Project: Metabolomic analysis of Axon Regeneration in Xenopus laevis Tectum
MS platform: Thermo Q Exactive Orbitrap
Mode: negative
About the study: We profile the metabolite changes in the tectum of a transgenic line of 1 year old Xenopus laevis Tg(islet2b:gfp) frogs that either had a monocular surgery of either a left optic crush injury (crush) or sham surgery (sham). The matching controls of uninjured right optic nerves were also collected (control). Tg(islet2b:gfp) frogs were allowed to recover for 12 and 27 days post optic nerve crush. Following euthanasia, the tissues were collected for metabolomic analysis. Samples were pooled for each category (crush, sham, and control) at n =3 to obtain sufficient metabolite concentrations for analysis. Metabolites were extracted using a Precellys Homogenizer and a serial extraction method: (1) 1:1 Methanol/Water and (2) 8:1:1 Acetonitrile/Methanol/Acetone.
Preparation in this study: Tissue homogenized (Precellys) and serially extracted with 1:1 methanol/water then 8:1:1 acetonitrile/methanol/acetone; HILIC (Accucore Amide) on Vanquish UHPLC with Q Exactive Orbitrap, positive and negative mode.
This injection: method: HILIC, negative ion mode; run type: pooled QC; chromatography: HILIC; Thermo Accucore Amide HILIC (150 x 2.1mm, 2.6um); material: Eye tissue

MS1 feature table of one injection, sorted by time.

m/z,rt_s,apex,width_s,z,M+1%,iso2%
181.899,471,7.5e2,56,-,-,-
188.971,471,7.1e2,14,-,-,-
255.822,471,7.0e2,11,-,-,-
144.991,471,6.0e2,24,-,-,-
210.842,471,5.8e2,9,-,-,-
222.080,471,5.8e2,24,-,-,-
257.819,471,5.1e2,9,-,-,-
102.956,472,1.7e4,11,-,-,-
82.971,472,1.5e4,8,-,-,-
92.006,472,1.0e4,9,-,-,-
92.927,472,5.1e3,9,-,-,-
93.007,472,3.8e3,20,-,-,-
94.924,472,3.2e3,11,-,-,-
89.023,472,2.5e3,8,-,-,-
84.950,472,2.4e3,8,-,-,-
75.007,472,1.2e3,20,-,-,-
90.979,472,7.8e2,20,-,-,-
91.026,472,4.7e2,20,-,-,-
100.003,472,4.4e2,17,-,-,-
87.708,474,6.9e2,59,-,-,-
82.971,480,1.0e4,13,-,-,-
82.953,480,5.2e3,6,-,-,-
208.064,482,2.2e4,8,1,14,33
134.864,482,2.0e4,6,-,-,-
190.928,482,1.7e4,6,-,-,-
170.870,482,1.6e4,5,-,-,-
248.961,482,1.5e4,8,-,-,-
134.865,482,1.4e4,6,-,-,-
102.956,482,1.3e4,13,-,-,-
172.867,482,1.2e4,6,-,-,-
158.846,482,1.0e4,5,-,-,-
128.959,482,9.7e3,8,-,-,-
136.862,482,8.1e3,6,-,-,-
180.899,482,7.3e3,6,-,-,-
316.948,482,6.8e3,8,-,-,-
258.916,482,6.7e3,6,-,-,-
189.931,482,6.1e3,6,-,-,-
174.955,482,5.8e3,6,-,-,-
238.932,482,5.8e3,8,-,-,-
208.934,482,4.7e3,9,-,-,-
163.839,482,4.3e3,5,-,-,-
154.918,482,3.8e3,8,-,-,-
228.903,482,3.6e3,6,-,-,-
136.861,482,3.5e3,6,-,-,-
235.084,482,3.5e3,8,-,-,-
127.000,482,3.2e3,11,-,-,-
137.008,482,3.1e3,5,-,-,-
146.938,482,2.9e3,5,-,-,-
129.975,482,2.9e3,5,-,-,-
326.904,482,2.9e3,6,-,-,-
179.902,482,2.8e3,6,-,-,-
126.880,482,2.8e3,6,-,-,-
306.919,482,2.7e3,6,-,-,-
264.935,482,2.5e3,8,-,-,-
248.887,482,2.5e3,6,-,-,-
384.936,482,2.5e3,8,-,-,-
256.050,482,2.4e3,6,-,-,-
257.919,482,2.4e3,11,-,-,-
286.081,482,2.4e3,6,-,-,-
119.946,482,2.3e3,6,-,-,-
170.832,482,2.1e3,8,-,-,-
230.900,482,2.0e3,8,-,-,-
222.906,482,1.8e3,5,-,-,-
316.875,482,1.7e3,8,-,-,-
138.859,482,1.6e3,13,-,-,-
150.886,482,1.6e3,11,-,-,-
162.912,482,1.5e3,8,-,-,-
330.964,482,1.5e3,8,-,-,-
174.864,482,1.5e3,6,-,-,-
254.917,482,1.4e3,6,-,-,-
186.103,482,1.4e3,6,-,-,-
140.985,482,1.4e3,8,-,-,-
168.835,482,1.4e3,11,-,-,-
258.047,482,1.3e3,6,-,-,-
298.888,482,1.1e3,6,-,-,-
205.839,482,1.0e3,11,-,-,-
400.910,482,9.0e2,27,-,-,-
188.971,482,8.9e2,9,-,-,-
186.918,482,8.8e2,9,-,-,-
220.871,482,7.5e2,6,-,-,-
142.974,482,5.6e2,22,-,-,-
218.093,483,4.4e3,13,-,-,-
196.946,483,3.4e3,8,-,-,-
168.875,483,1.4e3,8,-,-,-
188.933,483,1.1e3,13,-,-,-
156.915,483,9.6e2,19,-,-,-
135.970,483,9.5e2,9,-,-,-
207.836,483,8.2e2,13,-,-,-
157.011,483,7.8e2,9,-,-,-
197.807,483,6.8e2,13,-,-,-
87.702,483,5.2e2,24,-,-,-
635.578,488,4.2e2,13,-,-,-
92.006,494,1.1e4,6,-,-,-
104.953,494,6.9e3,5,-,-,-
218.093,494,5.3e3,8,-,-,-
107.993,494,2.3e3,9,-,-,-
332.922,494,1.9e3,9,-,-,-
118.930,494,1.8e3,28,-,-,-
232.935,494,1.6e3,8,-,-,-
250.884,494,1.3e3,22,-,-,-
272.932,494,1.3e3,14,-,-,-
208.064,496,2.4e4,5,1,13,32
134.864,496,1.9e4,5,-,-,-
170.870,496,1.6e4,16,-,-,-
190.928,496,1.6e4,8,-,-,-
248.961,496,1.6e4,6,1,4,-
134.864,496,1.2e4,14,-,-,-
170.944,496,1.0e4,6,-,-,-
172.867,496,9.7e3,8,-,-,-
158.846,496,9.4e3,6,-,-,-
136.862,496,8.4e3,6,-,-,-
174.955,496,8.2e3,8,-,-,-
238.932,496,6.5e3,6,-,-,-
180.899,496,6.4e3,17,-,-,-
316.948,496,6.2e3,9,-,-,-
258.916,496,6.1e3,16,-,-,-
189.931,496,6.0e3,11,-,-,-
235.084,496,4.2e3,20,1,15,-
113.988,496,4.1e3,8,-,-,-
172.941,496,3.6e3,22,-,-,-
204.944,496,3.6e3,19,-,-,-
154.918,496,3.3e3,8,-,-,-
146.938,496,3.0e3,14,-,-,-
129.975,496,2.9e3,20,-,-,-
228.903,496,2.9e3,20,-,-,-
136.861,496,2.8e3,19,-,-,-
126.880,496,2.7e3,19,-,-,-
384.936,496,2.7e3,6,-,-,-
248.887,496,2.6e3,19,-,-,-
119.946,496,2.6e3,9,-,-,-
242.943,496,2.5e3,8,-,-,-
326.904,496,2.3e3,19,-,-,-
184.886,496,2.1e3,19,-,-,-
240.929,496,2.0e3,8,-,-,-
230.900,496,1.8e3,13,-,-,-
247.890,496,1.7e3,14,-,-,-
210.931,496,1.7e3,24,-,-,-
452.923,496,1.7e3,9,-,-,-
136.909,496,1.6e3,14,-,-,-
254.917,496,1.3e3,11,-,-,-
296.891,496,1.3e3,16,-,-,-
192.928,496,1.2e3,19,-,-,-
218.874,496,1.1e3,6,-,-,-
237.861,496,1.0e3,6,-,-,-
197.963,496,9.8e2,25,-,-,-
258.047,496,9.6e2,6,-,-,-
244.888,496,9.3e2,17,-,-,-
236.096,496,7.6e2,14,-,-,-
262.903,496,7.0e2,14,-,-,-
308.917,496,6.7e2,20,-,-,-
206.944,496,6.6e2,17,-,-,-
384.862,496,6.5e2,16,-,-,-
194.924,496,6.1e2,17,-,-,-
306.846,496,6.0e2,16,-,-,-
286.862,496,5.9e2,17,-,-,-
635.594,496,5.8e2,9,-,-,-
256.959,496,5.4e2,16,-,-,-
186.929,496,4.7e2,16,-,-,-
993.293,497,5.4e2,8,-,-,-
87.712,499,6.9e2,8,-,-,-
87.713,500,8.1e2,8,-,-,-
164.956,504,6.1e2,25,-,-,-
105.018,505,1.1e4,8,-,-,-
82.971,505,1.1e4,6,-,-,-
158.990,505,2.6e3,11,-,-,-
164.947,505,2.4e3,9,-,-,-
789.399,505,6.5e2,13,-,-,-
468.897,505,5.2e2,17,-,-,-
249.887,505,4.8e2,16,-,-,-
134.864,507,1.3e4,8,-,-,-
128.959,507,6.9e3,9,-,-,-
189.931,507,3.9e3,13,-,-,-
242.944,507,2.9e3,11,-,-,-
162.912,507,2.2e3,22,-,-,-
254.906,507,1.1e3,25,-,-,-
87.707,507,9.1e2,30,-,-,-
178.071,507,7.0e2,17,-,-,-
244.096,507,6.8e2,22,-,-,-
222.080,507,6.6e2,25,-,-,-
209.934,507,5.5e2,22,-,-,-
315.878,507,5.0e2,33,-,-,-
120.927,507,4.8e2,13,-,-,-
82.953,510,8.7e3,6,-,-,-
92.927,510,5.0e3,19,-,-,-
104.953,510,5.0e3,13,-,-,-
96.959,510,2.9e3,20,-,-,-
84.950,510,2.7e3,17,-,-,-
107.993,510,2.2e3,19,-,-,-
87.706,511,6.2e2,25,-,-,-
105.018,519,1.2e4,8,-,-,-
92.006,519,8.6e3,8,-,-,-
128.959,519,6.1e3,8,-,-,-
87.705,519,9.7e2,20,-,-,-
134.864,521,1.3e4,13,-,-,-
208.934,521,5.6e3,25,-,-,-
180.899,521,5.2e3,8,-,-,-
238.932,521,4.4e3,13,-,-,-
104.953,521,4.4e3,9,-,-,-
187.860,521,2.3e3,16,-,-,-
188.933,521,9.4e2,17,-,-,-
87.707,521,8.8e2,17,-,-,-
167.931,521,6.7e2,9,-,-,-
172.831,521,6.3e2,22,-,-,-
182.988,521,5.0e2,6,-,-,-
132.867,522,2.3e4,13,-,-,-
208.064,522,2.2e4,14,-,-,-
170.870,522,1.6e4,9,-,-,-
190.928,522,1.6e4,9,-,-,-
172.867,522,1.2e4,11,-,-,-
158.846,522,1.2e4,11,-,-,-
134.865,522,9.4e3,9,-,-,-
210.061,522,7.4e3,13,1,14,-
258.916,522,4.9e3,16,-,-,-
218.093,522,4.7e3,13,-,-,-
146.938,522,3.3e3,9,-,-,-
126.880,522,2.7e3,17,-,-,-
182.896,522,2.6e3,9,-,-,-
169.873,522,2.4e3,25,-,-,-
179.902,522,2.3e3,9,-,-,-
248.887,522,2.3e3,27,-,-,-
171.870,522,1.9e3,9,-,-,-
159.844,522,1.9e3,11,-,-,-
174.864,522,1.7e3,13,-,-,-
136.909,522,1.7e3,16,-,-,-
247.890,522,1.6e3,49,-,-,-
189.857,522,1.5e3,11,-,-,-
188.971,522,1.5e3,13,-,-,-
168.875,522,1.3e3,8,-,-,-
257.819,522,1.3e3,8,-,-,-
186.103,522,1.2e3,38,-,-,-
194.915,522,1.2e3,9,-,-,-
228.994,522,1.2e3,9,-,-,-
181.899,522,1.1e3,22,-,-,-
231.932,522,1.1e3,14,-,-,-
250.884,522,1.1e3,8,-,-,-
135.075,522,1.0e3,11,-,-,-
249.942,522,9.9e2,9,-,-,-
186.918,522,9.4e2,16,-,-,-
262.903,522,9.2e2,24,-,-,-
196.072,522,9.2e2,13,-,-,-
381.160,522,8.8e2,9,-,-,-
238.858,522,8.6e2,9,-,-,-
135.970,522,8.3e2,35,-,-,-
155.873,522,7.1e2,14,-,-,-
245.947,522,6.8e2,8,-,-,-
256.959,522,6.5e2,39,-,-,-
144.991,522,6.1e2,17,-,-,-
260.916,522,6.1e2,20,-,-,-
255.822,522,5.7e2,9,-,-,-
206.944,522,5.5e2,11,-,-,-
87.701,522,4.6e2,16,-,-,-
180.899,526,7.2e3,8,-,-,-
105.018,527,1.1e4,6,-,-,-
82.953,527,7.9e3,6,-,-,-
265.148,527,6.8e2,20,-,-,-
91.876,527,6.3e2,33,-,-,-
789.343,530,7.4e2,22,-,-,-
284.925,532,1.1e3,33,-,-,-
87.707,532,4.3e2,17,-,-,-
158.978,533,1.7e4,17,-,-,-
316.948,533,4.8e3,8,-,-,-
248.961,535,1.5e4,8,1,7,-
105.018,535,1.3e4,6,-,-,-
82.971,535,1.3e4,6,-,-,-
82.953,535,6.7e3,9,-,-,-
127.000,535,5.7e3,6,-,-,-
421.227,535,3.7e3,11,-,-,-
92.927,535,3.7e3,8,-,-,-
93.007,535,3.5e3,11,-,-,-
126.880,535,2.7e3,9,-,-,-
172.941,535,2.4e3,14,-,-,-
184.886,535,2.3e3,14,-,-,-
262.976,535,2.2e3,12,-,-,-
186.883,535,1.6e3,23,-,-,-
192.928,535,1.5e3,9,-,-,-
466.939,535,8.2e2,20,-,-,-
362.941,535,7.4e2,13,-,-,-
170.872,535,6.2e2,14,-,-,-
400.910,535,5.6e2,20,-,-,-
190.928,540,1.2e4,11,-,-,-
134.864,540,9.1e3,5,-,-,-
148.949,540,4.7e3,12,-,-,-
204.944,540,4.0e3,11,-,-,-
228.963,540,1.1e3,14,-,-,-
162.965,540,1.0e3,39,-,-,-
219.097,540,7.0e2,30,-,-,-
789.362,540,6.5e2,26,-,-,-
310.931,540,5.5e2,26,-,-,-
308.969,546,9.5e2,39,-,-,-
114.016,546,5.0e2,20,-,-,-
102.956,549,2.4e4,6,-,-,-
82.971,549,2.3e4,6,-,-,-
92.006,549,1.6e4,8,-,-,-
132.867,549,1.6e4,8,-,-,-
190.928,549,1.6e4,6,-,-,-
226.966,549,9.5e3,14,1,12,-
172.867,549,8.9e3,11,-,-,-
134.864,549,7.7e3,8,-,-,-
172.993,549,7.6e3,13,-,-,-
104.953,549,7.0e3,8,-,-,-
92.927,549,6.2e3,8,-,-,-
119.034,549,5.2e3,24,-,-,-
258.916,549,5.0e3,11,-,-,-
189.931,549,4.7e3,11,-,-,-
94.924,549,4.4e3,11,-,-,-
84.950,549,3.8e3,8,-,-,-
158.990,549,3.6e3,14,-,-,-
238.932,549,3.4e3,11,-,-,-
89.023,549,3.2e3,9,-,-,-
216.937,549,3.2e3,11,-,-,-
105.959,549,3.1e3,11,-,-,-
159.979,549,3.0e3,24,-,-,-
170.833,549,2.8e3,11,-,-,-
96.959,549,2.8e3,11,-,-,-
294.954,549,2.7e3,27,-,-,-
210.931,549,2.7e3,9,-,-,-
119.946,549,2.6e3,27,-,-,-
94.989,549,2.2e3,13,-,-,-
140.985,549,2.1e3,30,-,-,-
137.008,549,1.9e3,24,-,-,-
172.829,549,1.8e3,9,-,-,-
192.928,549,1.7e3,22,-,-,-
150.946,549,1.7e3,24,-,-,-
272.932,549,1.7e3,20,-,-,-
256.050,549,1.5e3,20,-,-,-
75.007,549,1.5e3,9,-,-,-
218.934,549,1.5e3,23,-,-,-
316.875,549,1.4e3,20,-,-,-
214.135,549,1.4e3,20,-,-,-
174.991,549,1.4e3,9,-,-,-
130.983,549,1.3e3,44,-,-,-
200.119,549,1.1e3,11,-,-,-
230.953,549,1.0e3,22,-,-,-
121.943,549,1.0e3,63,-,-,-
91.026,549,8.8e2,19,-,-,-
68.994,549,8.0e2,40,-,-,-
236.087,549,7.3e2,20,-,-,-
789.376,549,7.0e2,17,-,-,-
181.899,549,6.9e2,34,-,-,-
250.112,549,6.8e2,14,-,-,-
159.981,549,6.7e2,11,-,-,-
286.975,549,5.9e2,14,-,-,-
294.982,549,5.8e2,16,-,-,-
376.957,549,5.1e2,17,-,-,-
170.870,552,1.4e4,20,-,-,-
158.846,552,8.2e3,11,-,-,-
170.944,552,6.7e3,13,-,-,-
166.832,552,4.4e3,11,-,-,-
148.949,552,4.2e3,11,-,-,-
136.862,552,4.1e3,11,-,-,-
196.947,552,3.5e3,9,-,-,-
184.886,552,2.9e3,11,-,-,-
146.938,552,2.0e3,30,-,-,-
262.976,552,2.0e3,11,-,-,-
168.835,552,1.9e3,11,-,-,-
130.956,552,1.9e3,13,-,-,-
182.896,552,1.9e3,9,-,-,-
203.947,552,1.4e3,20,-,-,-
194.915,552,1.4e3,9,-,-,-
174.864,552,1.3e3,22,-,-,-
182.022,552,1.0e3,11,-,-,-
186.918,552,9.0e2,17,-,-,-
138.920,552,8.2e2,38,-,-,-
132.953,552,7.8e2,17,-,-,-
211.065,552,7.3e2,23,-,-,-
135.029,552,6.4e2,11,-,-,-
325.185,552,6.3e2,22,-,-,-
218.959,552,5.8e2,14,-,-,-
421.227,554,3.3e3,30,-,-,-
264.935,554,2.6e3,30,-,-,-
126.880,554,2.3e3,20,-,-,-
136.909,554,9.0e2,20,-,-,-
362.941,554,6.2e2,20,-,-,-
134.864,560,7.2e3,8,-,-,-
194.988,560,2.8e3,13,-,-,-
240.982,560,2.3e3,36,-,-,-
179.902,560,1.6e3,24,-,-,-
173.994,560,7.9e2,40,-,-,-
160.953,560,5.1e2,20,-,-,-
204.944,563,4.4e3,9,-,-,-
136.862,563,3.3e3,11,-,-,-
82.971,565,8.1e3,9,-,-,-
207.836,565,8.2e2,14,-,-,-
789.384,566,7.0e2,9,-,-,-
182.022,566,5.2e2,13,-,-,-
80.974,569,2.0e4,6,-,-,-
87.708,569,6.9e2,11,-,-,-
87.707,571,5.7e2,64,-,-,-
132.867,572,8.1e3,8,-,-,-
174.955,572,7.8e3,6,-,-,-
208.934,572,6.0e3,6,-,-,-
87.703,572,8.3e2,28,-,-,-
91.876,572,6.4e2,83,-,-,-
87.702,578,7.4e2,22,-,-,-
208.064,580,2.0e4,6,-,-,-
190.928,580,2.0e4,11,-,-,-
132.867,580,1.7e4,6,-,-,-
174.955,580,1.6e4,6,-,-,-
158.978,580,1.4e4,6,-,-,-
82.971,580,1.0e4,6,-,-,-
